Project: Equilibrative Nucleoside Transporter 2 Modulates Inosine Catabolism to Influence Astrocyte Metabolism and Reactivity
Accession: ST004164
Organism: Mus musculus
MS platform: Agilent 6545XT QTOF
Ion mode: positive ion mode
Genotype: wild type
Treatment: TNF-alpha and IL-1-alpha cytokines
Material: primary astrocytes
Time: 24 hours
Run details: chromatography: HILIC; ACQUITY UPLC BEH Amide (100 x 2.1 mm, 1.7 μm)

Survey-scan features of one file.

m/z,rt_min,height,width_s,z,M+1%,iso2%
157.086,1.86,3.9e2,9,-,-,-
123.117,1.86,3.8e2,3,-,-,-
80.948,1.87,7.7e2,3,-,-,-
152.070,1.87,7.1e2,9,-,-,-
272.185,1.87,6.7e2,7,-,-,-
376.183,1.87,6.6e2,3,-,-,-
100.112,1.87,6.3e2,4,-,-,-
196.169,1.87,5.8e2,18,-,-,-
129.102,1.87,5.8e2,40,-,-,-
253.061,1.87,5.7e2,2,-,-,-
70.065,1.87,4.6e2,28,-,-,-
157.133,1.87,4.3e2,3,-,-,-
189.072,1.87,4.0e2,2,-,-,-
211.133,1.87,3.5e2,10,-,-,-
330.056,1.87,3.5e2,8,-,-,-
290.122,1.87,3.2e2,4,-,-,-
185.165,1.87,9.5e2,4,-,-,-
213.068,1.87,8.8e2,4,-,-,-
120.020,1.87,7.2e2,2,-,-,-
399.346,1.87,6.2e2,16,-,-,-
427.376,1.87,6.1e2,2,-,-,-
123.054,1.87,5.5e2,4,-,-,-
225.035,1.87,5.0e2,3,-,-,-
228.193,1.87,4.3e2,20,-,-,-
250.986,1.87,3.9e2,4,-,-,-
142.122,1.87,3.7e2,8,-,-,-
201.086,1.88,1.2e3,3,-,-,-
239.015,1.88,1.1e3,9,-,-,-
112.895,1.88,9.6e2,3,-,-,-
183.996,1.88,8.0e2,2,-,-,-
181.999,1.88,7.1e2,4,-,-,-
244.011,1.88,5.5e2,5,-,-,-
425.361,1.88,4.7e2,5,-,-,-
85.028,1.88,4.0e2,4,-,-,-
114.893,1.88,4.0e2,2,-,-,-
155.107,1.88,3.5e2,3,-,-,-
149.023,1.89,1.2e3,2,-,-,-
118.065,1.89,1.0e3,3,-,-,-
91.054,1.89,8.5e2,5,-,-,-
715.061,1.89,8.5e2,4,-,-,-
165.009,1.89,7.5e2,2,-,-,-
141.010,1.89,7.5e2,4,-,-,-
183.020,1.89,7.4e2,3,-,-,-
448.049,1.89,7.2e2,5,-,-,-
442.058,1.89,4.8e2,4,-,-,-
717.058,1.89,4.0e2,3,-,-,-
713.064,1.90,9.9e2,4,-,-,-
444.055,1.90,9.5e2,5,-,-,-
711.066,1.90,7.4e2,4,-,-,-
499.055,1.90,6.7e2,5,-,-,-
497.058,1.90,5.6e2,4,-,-,-
501.052,1.90,5.4e2,5,-,-,-
709.070,1.90,3.9e2,3,-,-,-
446.052,1.91,1.1e3,5,-,-,-
391.052,1.91,9.3e2,8,-,-,-
393.049,1.91,8.6e2,8,-,-,-
553.056,1.91,4.4e2,10,-,-,-
395.047,1.91,4.2e2,7,-,-,-
389.056,1.91,3.7e2,3,-,-,-
552.057,1.92,4.0e2,11,-,-,-
1194.084,1.93,5.5e2,13,-,-,-
1192.087,1.96,4.4e2,12,-,-,-
1198.077,1.96,3.3e2,10,-,-,-
554.055,1.96,3.1e2,6,-,-,-
73.034,2.02,4.3e2,10,-,-,-
1196.081,2.02,4.9e2,12,-,-,-
90.060,2.04,9.7e2,11,-,-,-
143.063,2.05,9.6e2,12,-,-,-
141.067,2.07,1.4e3,12,-,-,-
71.037,2.07,1.0e3,15,-,-,-
124.040,2.07,9.3e2,12,-,-,-
249.070,2.07,3.7e2,11,-,-,-
107.087,2.07,1.0e3,14,-,-,-
194.070,2.07,6.5e2,13,-,-,-
196.066,2.07,6.2e2,14,-,-,-
234.040,2.08,7.4e2,12,-,-,-
342.043,2.08,6.4e2,15,-,-,-
126.037,2.08,6.1e2,13,-,-,-
246.169,2.08,3.3e2,3,-,-,-
150.022,2.09,1.0e3,3,-,-,-
289.040,2.09,5.8e2,15,-,-,-
154.041,2.09,3.9e2,5,-,-,-
95.023,2.10,3.5e2,3,-,-,-
121.040,2.11,1.0e3,11,-,-,-
110.045,2.11,7.0e2,6,-,-,-
291.998,2.11,5.9e2,4,-,-,-
236.998,2.11,5.6e2,4,-,-,-
85.910,2.11,5.4e2,47,-,-,-
93.019,2.11,5.2e2,3,-,-,-
235.002,2.11,4.6e2,4,-,-,-
119.034,2.11,4.3e2,4,-,-,-
233.004,2.12,1.3e3,3,-,-,-
290.002,2.12,8.1e2,4,-,-,-
345.001,2.12,7.1e2,5,-,-,-
152.070,2.12,6.5e2,5,-,-,-
199.969,2.12,6.0e2,5,-,-,-
142.122,2.12,5.4e2,4,-,-,-
197.972,2.12,5.2e2,6,-,-,-
188.951,2.12,5.0e2,5,-,-,-
398.275,2.12,3.6e2,3,-,-,-
341.007,2.12,3.4e2,3,-,-,-
108.044,2.12,3.0e2,2,-,-,-
95.086,2.12,1.0e3,43,-,-,-
78.984,2.12,8.7e2,2,-,-,-
111.080,2.12,8.6e2,14,-,-,-
343.005,2.12,7.3e2,5,-,-,-
169.085,2.12,7.0e2,16,-,-,-
314.091,2.12,6.9e2,6,-,-,-
155.070,2.12,5.0e2,2,-,-,-
202.927,2.12,4.7e2,5,-,-,-
83.085,2.12,4.6e2,24,-,-,-
185.993,2.12,4.5e2,5,-,-,-
288.005,2.12,4.4e2,5,-,-,-
155.107,2.12,4.3e2,12,-,-,-
358.978,2.12,4.1e2,4,-,-,-
126.020,2.12,3.7e2,3,-,-,-
71.086,2.12,3.5e2,4,-,-,-
81.070,2.13,9.5e2,39,-,-,-
399.346,2.13,8.5e2,41,-,-,-
427.376,2.13,6.5e2,19,-,-,-
204.925,2.13,4.4e2,4,-,-,-
114.893,2.13,3.6e2,11,-,-,-
347.960,2.13,3.4e2,3,-,-,-
185.117,2.13,3.3e2,6,-,-,-
346.999,2.13,2.9e2,3,-,-,-
98.919,2.13,2.8e2,3,-,-,-
96.922,2.14,7.7e2,13,-,-,-
186.953,2.14,6.2e2,5,-,-,-
114.066,2.15,1.2e3,43,-,-,-
112.895,2.15,9.2e2,12,-,-,-
229.154,2.15,5.6e2,5,-,-,-
135.080,2.15,3.7e2,3,-,-,-
198.122,2.15,3.6e2,3,-,-,-
83.050,2.15,3.4e2,6,-,-,-
112.094,2.15,2.5e2,4,-,-,-
313.096,2.16,3.5e2,5,-,-,-
244.153,2.16,3.2e2,4,-,-,-
195.138,2.17,4.3e2,43,-,-,-
165.090,2.17,3.4e2,3,-,-,-
109.101,2.17,7.1e2,44,-,-,-
93.044,2.17,5.6e2,9,-,-,-
137.069,2.17,5.3e2,7,-,-,-
121.064,2.17,3.8e2,13,-,-,-
155.081,2.18,1.4e3,6,-,-,-
126.001,2.18,1.3e3,5,-,-,-
73.011,2.18,9.5e2,4,-,-,-
170.044,2.18,9.2e2,5,-,-,-
144.011,2.18,4.3e2,7,-,-,-
112.022,2.18,2.8e2,4,-,-,-
70.065,2.19,1.2e3,8,-,-,-
102.055,2.19,8.2e2,7,-,-,-
171.059,2.19,4.4e2,5,-,-,-
90.037,2.19,4.4e2,4,-,-,-
243.040,2.19,3.9e2,5,-,-,-
139.031,2.19,3.0e2,4,-,-,-
179.078,2.19,2.7e2,3,-,-,-
223.068,2.20,1.4e3,5,-,-,-
56.049,2.20,1.3e3,6,-,-,-
83.911,2.20,1.1e3,48,-,-,-
86.990,2.20,9.1e2,5,-,-,-
183.076,2.20,8.5e2,6,-,-,-
239.186,2.20,5.2e2,7,-,-,-
80.050,2.20,3.9e2,15,-,-,-
358.205,2.20,3.6e2,3,-,-,-
239.045,2.20,3.6e2,4,-,-,-
85.028,2.21,7.2e2,9,-,-,-
157.043,2.21,6.2e2,8,-,-,-
190.015,2.21,5.2e2,7,-,-,-
149.059,2.21,3.8e2,5,-,-,-
237.195,2.21,2.8e2,4,-,-,-
131.049,2.22,1.0e3,6,-,-,-
80.948,2.22,8.5e2,14,-,-,-
222.113,2.22,4.5e2,21,-,-,-
210.050,2.22,4.5e2,4,-,-,-
199.090,2.22,3.4e2,5,-,-,-
105.070,2.22,3.2e2,7,-,-,-
216.116,2.22,1.2e3,8,-,-,-
156.048,2.22,5.3e2,7,-,-,-
89.042,2.22,3.8e2,7,-,-,-
57.034,2.22,3.8e2,8,-,-,-
111.055,2.22,3.4e2,9,-,-,-
79.054,2.23,1.2e3,8,-,-,-
93.070,2.23,1.0e3,18,-,-,-
297.154,2.23,5.3e2,7,-,-,-
169.061,2.23,3.1e2,3,-,-,-
89.059,2.23,2.9e2,6,-,-,-
110.034,2.24,1.3e3,8,-,-,-
303.010,2.24,6.3e2,4,-,-,-
167.089,2.24,4.3e2,5,-,-,-
130.085,2.24,2.9e2,3,-,-,-
146.060,2.25,1.2e3,6,-,-,-
168.065,2.25,9.7e2,5,-,-,-
372.007,2.25,5.7e2,4,-,-,-
326.091,2.25,5.5e2,11,-,-,-
123.116,2.25,5.2e2,40,-,-,-
117.057,2.25,3.4e2,4,-,-,-
228.193,2.25,3.3e2,4,-,-,-
447.343,2.25,3.0e2,13,-,-,-
199.107,2.25,2.8e2,3,-,-,-
253.075,2.26,9.2e2,4,-,-,-
144.080,2.26,5.7e2,6,-,-,-
235.019,2.26,4.5e2,6,-,-,-
118.065,2.26,3.8e2,7,-,-,-
240.043,2.27,7.3e2,4,-,-,-
247.073,2.27,6.9e2,9,-,-,-
392.195,2.27,5.2e2,4,-,-,-
130.065,2.27,4.8e2,6,-,-,-
156.077,2.27,4.5e2,6,-,-,-
257.068,2.27,4.2e2,11,-,-,-
196.053,2.27,4.1e2,3,-,-,-
303.144,2.27,3.2e2,2,-,-,-
132.080,2.27,1.2e3,7,-,-,-
95.060,2.27,9.7e2,5,-,-,-
227.094,2.27,5.4e2,5,-,-,-
153.059,2.28,1.2e3,9,-,-,-
205.096,2.28,8.2e2,7,-,-,-
136.075,2.28,3.5e2,6,-,-,-
288.288,2.28,3.3e2,13,-,-,-
393.286,2.28,3.0e2,14,-,-,-
137.096,2.29,5.2e2,18,-,-,-
242.125,2.30,8.1e2,8,-,-,-
94.065,2.30,3.6e2,6,-,-,-
223.976,2.31,1.0e3,24,-,-,-
109.064,2.31,5.7e2,7,-,-,-
237.194,2.31,3.2e2,5,-,-,-
253.128,2.32,7.0e2,5,-,-,-
251.982,2.32,5.6e2,38,-,-,-
122.096,2.32,4.5e2,18,-,-,-
421.328,2.32,4.1e2,40,-,-,-
111.055,2.32,4.0e2,3,-,-,-
140.126,2.32,3.5e2,14,-,-,-
114.092,2.32,3.5e2,9,-,-,-
142.122,2.33,3.4e2,8,-,-,-
219.043,2.34,6.1e2,6,-,-,-
82.998,2.34,5.6e2,22,-,-,-
81.913,2.34,2.6e2,4,-,-,-
196.006,2.35,1.3e3,5,-,-,-
395.089,2.35,6.8e2,9,-,-,-
222.084,2.35,5.7e2,5,-,-,-
215.138,2.35,5.0e2,8,-,-,-
322.022,2.35,4.7e2,4,-,-,-
154.086,2.35,3.9e2,14,-,-,-
324.005,2.35,3.8e2,3,-,-,-
199.053,2.35,3.6e2,4,-,-,-
156.139,2.35,3.6e2,12,-,-,-
170.026,2.36,1.2e3,4,-,-,-
386.083,2.36,1.2e3,10,-,-,-
100.039,2.36,9.1e2,4,-,-,-
240.077,2.36,9.0e2,5,-,-,-
213.032,2.36,8.2e2,5,-,-,-
168.011,2.36,6.8e2,5,-,-,-
98.006,2.36,6.0e2,4,-,-,-
250.079,2.36,6.0e2,5,-,-,-
101.070,2.36,5.8e2,5,-,-,-
124.024,2.36,4.8e2,25,-,-,-
180.101,2.36,4.5e2,21,-,-,-
102.001,2.36,4.4e2,4,-,-,-
359.125,2.36,4.4e2,12,-,-,-
173.037,2.36,3.6e2,2,-,-,-
188.037,2.36,3.5e2,2,-,-,-
216.080,2.36,3.2e2,2,-,-,-
84.974,2.37,1.3e3,5,-,-,-
246.066,2.37,1.2e3,4,-,-,-
303.184,2.37,1.2e3,8,-,-,-
204.116,2.37,9.5e2,3,-,-,-
306.049,2.37,8.1e2,4,-,-,-
228.097,2.37,5.6e2,5,-,-,-
129.101,2.37,5.6e2,21,-,-,-
302.039,2.37,3.3e2,2,-,-,-
233.058,2.37,3.0e2,3,-,-,-
355.117,2.37,7.7e2,12,-,-,-
291.070,2.37,7.5e2,12,-,-,-
159.059,2.37,5.0e2,4,-,-,-
142.142,2.37,4.3e2,20,-,-,-
307.044,2.37,4.0e2,12,-,-,-
156.047,2.37,4.0e2,2,-,-,-
173.073,2.37,3.8e2,3,-,-,-
158.050,2.37,3.5e2,3,-,-,-
128.016,2.38,1.1e3,5,-,-,-
194.117,2.38,9.3e2,46,-,-,-
109.075,2.38,6.7e2,28,-,-,-
266.074,2.38,4.9e2,10,-,-,-
184.096,2.38,4.7e2,4,-,-,-
83.050,2.38,3.9e2,6,-,-,-
176.065,2.38,3.2e2,10,-,-,-
90.055,2.39,1.2e3,4,-,-,-
202.106,2.39,7.8e2,5,-,-,-
209.100,2.39,4.6e2,3,-,-,-
210.195,2.39,3.0e2,8,-,-,-
169.095,2.40,1.1e3,5,-,-,-
231.084,2.40,5.7e2,4,-,-,-
59.049,2.40,3.8e2,12,-,-,-
250.986,2.40,3.7e2,11,-,-,-
226.108,2.40,2.9e2,3,-,-,-
231.025,2.41,4.0e2,19,-,-,-
163.096,2.41,4.0e2,3,-,-,-
337.141,2.41,3.0e2,6,-,-,-
103.039,2.42,5.5e2,4,-,-,-
75.092,2.42,3.1e2,5,-,-,-
95.024,2.42,4.7e2,9,-,-,-
157.169,2.42,4.5e2,41,-,-,-
160.900,2.42,4.5e2,8,-,-,-
225.206,2.42,3.0e2,6,-,-,-
269.161,2.43,6.2e2,7,-,-,-
118.122,2.43,4.2e2,9,-,-,-
196.169,2.43,3.9e2,30,-,-,-
144.927,2.44,1.2e3,9,-,-,-
143.027,2.45,6.8e2,5,-,-,-
229.062,2.45,3.6e2,7,-,-,-
209.053,2.47,7.8e2,3,-,-,-
85.065,2.47,5.9e2,39,-,-,-
169.061,2.47,5.0e2,3,-,-,-
156.029,2.47,4.4e2,4,-,-,-
202.179,2.47,6.8e2,46,-,-,-
134.081,2.47,6.0e2,9,-,-,-
314.078,2.47,2.9e2,2,-,-,-
110.096,2.48,1.1e3,25,-,-,-
292.096,2.48,6.2e2,4,-,-,-
75.986,2.48,6.1e2,10,-,-,-
162.013,2.48,5.6e2,2,-,-,-
124.085,2.48,5.0e2,47,-,-,-
143.154,2.48,5.0e2,27,-,-,-
156.112,2.48,4.5e2,15,-,-,-
128.126,2.48,4.1e2,13,-,-,-
231.025,2.48,4.1e2,11,-,-,-
372.248,2.48,4.0e2,3,-,-,-
296.243,2.48,3.1e2,23,-,-,-
96.080,2.49,8.6e2,42,-,-,-
55.054,2.49,6.4e2,45,-,-,-
497.021,2.49,5.4e2,4,-,-,-
113.115,2.49,4.7e2,18,-,-,-
73.064,2.49,4.2e2,4,-,-,-
125.015,2.50,1.3e3,5,-,-,-
155.026,2.50,1.3e3,4,-,-,-
115.076,2.50,1.1e3,39,-,-,-
141.010,2.50,1.0e3,4,-,-,-
193.119,2.50,9.0e2,8,-,-,-
108.056,2.50,7.7e2,3,-,-,-
127.012,2.50,7.1e2,2,-,-,-
182.001,2.50,6.9e2,6,-,-,-
337.141,2.50,6.3e2,10,-,-,-
275.978,2.50,6.2e2,7,-,-,-
80.050,2.50,5.4e2,20,-,-,-
155.070,2.50,5.3e2,33,-,-,-
234.090,2.50,5.0e2,4,-,-,-
83.049,2.50,5.0e2,14,-,-,-
117.058,2.50,4.6e2,2,-,-,-
329.158,2.50,4.3e2,9,-,-,-
226.107,2.50,3.5e2,11,-,-,-
243.132,2.50,3.1e2,5,-,-,-
107.049,2.51,1.3e3,4,-,-,-
94.041,2.51,1.3e3,4,-,-,-
77.038,2.51,1.3e3,6,-,-,-
106.065,2.51,1.3e3,4,-,-,-
262.002,2.51,1.1e3,5,-,-,-
113.060,2.51,9.9e2,41,-,-,-
93.034,2.51,7.4e2,3,-,-,-
139.075,2.51,7.0e2,26,-,-,-
131.007,2.51,6.4e2,3,-,-,-
347.169,2.51,5.6e2,2,-,-,-
359.123,2.51,4.8e2,10,-,-,-
155.107,2.51,4.8e2,19,-,-,-
385.125,2.51,4.7e2,2,-,-,-
229.129,2.51,4.6e2,8,-,-,-
118.041,2.51,3.7e2,4,-,-,-
120.044,2.51,3.3e2,4,-,-,-
198.196,2.52,1.3e3,15,-,-,-
196.144,2.52,8.2e2,21,-,-,-
111.080,2.52,7.9e2,3,-,-,-
121.101,2.52,7.7e2,28,-,-,-
156.076,2.52,6.4e2,7,-,-,-
109.064,2.52,6.4e2,22,-,-,-
287.171,2.52,4.3e2,2,-,-,-
353.115,2.52,3.8e2,2,-,-,-
228.005,2.52,3.6e2,9,-,-,-
148.039,2.52,3.3e2,7,-,-,-
125.096,2.52,3.1e2,4,-,-,-
91.054,2.52,1.1e3,6,-,-,-
130.141,2.52,1.0e3,16,-,-,-
155.007,2.52,9.6e2,5,-,-,-
186.074,2.52,7.1e2,7,-,-,-
127.075,2.52,6.6e2,38,-,-,-
247.073,2.52,5.2e2,9,-,-,-
134.118,2.52,4.5e2,8,-,-,-
154.086,2.52,4.1e2,13,-,-,-
297.961,2.52,3.6e2,5,-,-,-
228.090,2.52,3.5e2,5,-,-,-
131.070,2.52,3.2e2,5,-,-,-
95.049,2.52,3.2e2,4,-,-,-
82.065,2.53,9.5e2,44,-,-,-
180.077,2.53,5.1e2,2,-,-,-
95.008,2.53,3.7e2,3,-,-,-
165.091,2.53,3.4e2,14,-,-,-
159.064,2.54,1.0e3,10,-,-,-
137.097,2.54,6.1e2,15,-,-,-
75.001,2.54,6.0e2,10,-,-,-
87.044,2.54,5.2e2,21,-,-,-
300.100,2.55,9.5e2,3,-,-,-
259.165,2.55,8.6e2,3,-,-,-
136.063,2.55,8.5e2,3,-,-,-
